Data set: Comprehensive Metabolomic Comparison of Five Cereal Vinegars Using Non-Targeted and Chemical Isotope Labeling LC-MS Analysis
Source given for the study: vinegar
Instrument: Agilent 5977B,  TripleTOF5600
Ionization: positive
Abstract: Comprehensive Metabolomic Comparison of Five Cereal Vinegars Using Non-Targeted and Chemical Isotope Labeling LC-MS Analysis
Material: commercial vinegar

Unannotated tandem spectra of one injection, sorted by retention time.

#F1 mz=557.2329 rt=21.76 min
- > 50 %: 281.089, 473.307, 503.311, 521.299, 557.229
- 20–50 %: 377.209, 385.137, 473.287, 539.340
- 5–20 %: 157.100, 217.085, 377.235

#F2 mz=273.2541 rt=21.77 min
- > 50 %: 81.075, 95.085, 175.153
- 20–50 %: 55.058, 93.067, 133.103, 175.147
- 5–20 %: 67.060

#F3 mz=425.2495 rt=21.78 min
- > 50 %: 425.252
- 20–50 %: 335.216
- 5–20 %: 335.236
- ≤ 5 %: 212.136, 225.036, 317.196, 321.236, 349.158, 367.171, 389.169

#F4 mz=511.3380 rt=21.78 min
- > 50 %: 457.299, 493.347
- 20–50 %: 439.300
- 5–20 %: 150.088, 175.079, 227.189, 245.183, 344.259, 367.183, 511.335
- ≤ 5 %: 439.276

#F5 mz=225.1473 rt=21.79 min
- > 50 %: 192.998, 209.028
- 20–50 %: 164.965, 191.016
- 5–20 %: 69.001, 77.038, 115.005, 117.017, 177.987
- ≤ 5 %: 67.937, 120.996, 211.009

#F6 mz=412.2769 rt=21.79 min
- > 50 %: 412.281
- 5–20 %: 110.956, 348.172, 353.203, 371.198
- ≤ 5 %: 72.085

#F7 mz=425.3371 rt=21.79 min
- > 50 %: 335.223
- 5–20 %: 147.122, 253.051, 266.060
- ≤ 5 %: 387.182

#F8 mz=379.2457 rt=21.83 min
- > 50 %: 193.116, 332.254, 361.270, 362.249
- 20–50 %: 70.067, 81.070, 130.076, 131.082, 144.088, 164.083, 177.086, 247.190, 331.235, 359.264

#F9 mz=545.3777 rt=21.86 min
- > 50 %: 443.323
- 20–50 %: 455.323
- 5–20 %: 348.291, 371.219, 371.228, 499.130, 509.367, 527.367
- ≤ 5 %: 70.062, 425.267, 473.353, 509.340

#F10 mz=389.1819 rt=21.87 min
- > 50 %: 266.995, 267.997, 356.068
- 20–50 %: 156.975, 173.014, 251.970, 275.111, 369.155
- 5–20 %: 122.973, 170.994, 249.981, 259.054, 335.156, 372.084

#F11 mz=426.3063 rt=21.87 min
- > 50 %: 336.224
- 20–50 %: 101.062, 244.052, 334.171, 335.221, 409.291
- 5–20 %: 101.055, 147.118

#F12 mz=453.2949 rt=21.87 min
- > 50 %: 417.262, 435.286, 453.298
- 20–50 %: 128.069, 145.100, 357.233
- 5–20 %: 81.068, 117.075, 330.237, 357.206, 363.235, 377.218
- ≤ 5 %: 175.113

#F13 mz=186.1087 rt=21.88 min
- > 50 %: 56.967
- 20–50 %: 55.057, 67.057, 71.952, 84.962, 97.969, 108.992, 110.972, 135.006, 138.997
- 5–20 %: 65.041, 82.979, 128.068, 137.025

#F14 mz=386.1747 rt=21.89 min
- > 50 %: 227.036, 228.044
- 20–50 %: 55.937, 182.040, 209.017, 239.038, 257.044, 270.048, 324.125, 368.174
- 5–20 %: 154.002, 198.031, 200.057, 270.061

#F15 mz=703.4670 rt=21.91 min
- > 50 %: 371.208, 703.468
- 5–20 %: 335.188, 353.198
- ≤ 5 %: 317.161, 369.199, 373.209, 701.228

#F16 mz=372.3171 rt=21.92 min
- > 50 %: 267.996
- 20–50 %: 73.048, 250.965, 251.970, 266.999, 282.055, 336.191, 356.071
- 5–20 %: 74.051, 182.055, 249.984, 266.014, 269.972, 281.061

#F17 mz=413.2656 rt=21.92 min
- > 50 %: 413.271
- 20–50 %: 372.213
- 5–20 %: 152.079, 301.154, 377.282, 395.289
- ≤ 5 %: 141.066, 202.141, 301.144

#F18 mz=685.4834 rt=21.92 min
- > 50 %: 353.231, 355.247
- 20–50 %: 430.076
- 5–20 %: 207.036, 222.085, 342.029
- ≤ 5 %: 342.008, 355.219

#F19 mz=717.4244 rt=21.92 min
- > 50 %: 385.174, 387.182
- 20–50 %: 351.163, 369.170, 386.163, 387.166
- ≤ 5 %: 385.146

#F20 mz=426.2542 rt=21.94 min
- > 50 %: 336.229, 426.253
- 20–50 %: 101.058, 227.041, 239.036, 367.147
- 5–20 %: 126.983, 227.025, 237.021, 255.029, 267.073, 335.211, 349.135, 385.159

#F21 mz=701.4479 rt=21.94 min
- > 50 %: 371.212
- 20–50 %: 335.191, 369.192
- 5–20 %: 223.088, 655.225
- ≤ 5 %: 237.081

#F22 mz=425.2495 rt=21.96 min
- > 50 %: 335.211, 425.244
- 20–50 %: 227.031, 335.231
- 5–20 %: 182.029, 225.028, 244.047, 309.072
- ≤ 5 %: 55.936, 72.936, 194.115, 228.052, 241.017, 266.075

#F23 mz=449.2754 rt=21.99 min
- > 50 %: 137.045, 431.263, 449.273
- ≤ 5 %: 123.082, 193.115

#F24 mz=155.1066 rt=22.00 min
- > 50 %: 67.058
- 20–50 %: 51.943, 55.059, 65.043, 67.935, 67.941, 70.067, 79.060, 91.053
- 5–20 %: 53.040, 55.936, 72.943, 81.067, 81.072

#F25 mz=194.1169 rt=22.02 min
- > 50 %: 77.040, 107.048, 135.044
- 5–20 %: 53.041, 56.966, 58.068, 65.042, 79.056, 89.033, 134.893, 175.921
- ≤ 5 %: 50.020, 120.079, 137.098

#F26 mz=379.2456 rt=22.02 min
- > 50 %: 187.075, 229.088
- 5–20 %: 204.956, 361.283

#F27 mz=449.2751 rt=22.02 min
- > 50 %: 137.045, 431.262, 449.274
- ≤ 5 %: 67.058, 259.210, 277.212

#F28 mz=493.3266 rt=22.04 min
- > 50 %: 439.299
- 20–50 %: 493.325
- 5–20 %: 135.077, 147.080, 150.094, 163.077, 273.191, 344.254, 361.279, 457.309, 475.307
- ≤ 5 %: 67.053, 129.065, 203.140

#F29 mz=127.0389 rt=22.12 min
- > 50 %: 127.035
- 20–50 %: 53.044, 53.941, 55.021, 59.933, 59.939, 67.056, 85.932, 109.024
- 5–20 %: 56.966, 67.937, 69.070, 69.934, 71.053

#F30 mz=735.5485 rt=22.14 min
- > 50 %: 379.293
- 20–50 %: 361.283
- 5–20 %: 290.216, 344.254
- ≤ 5 %: 273.179, 302.214
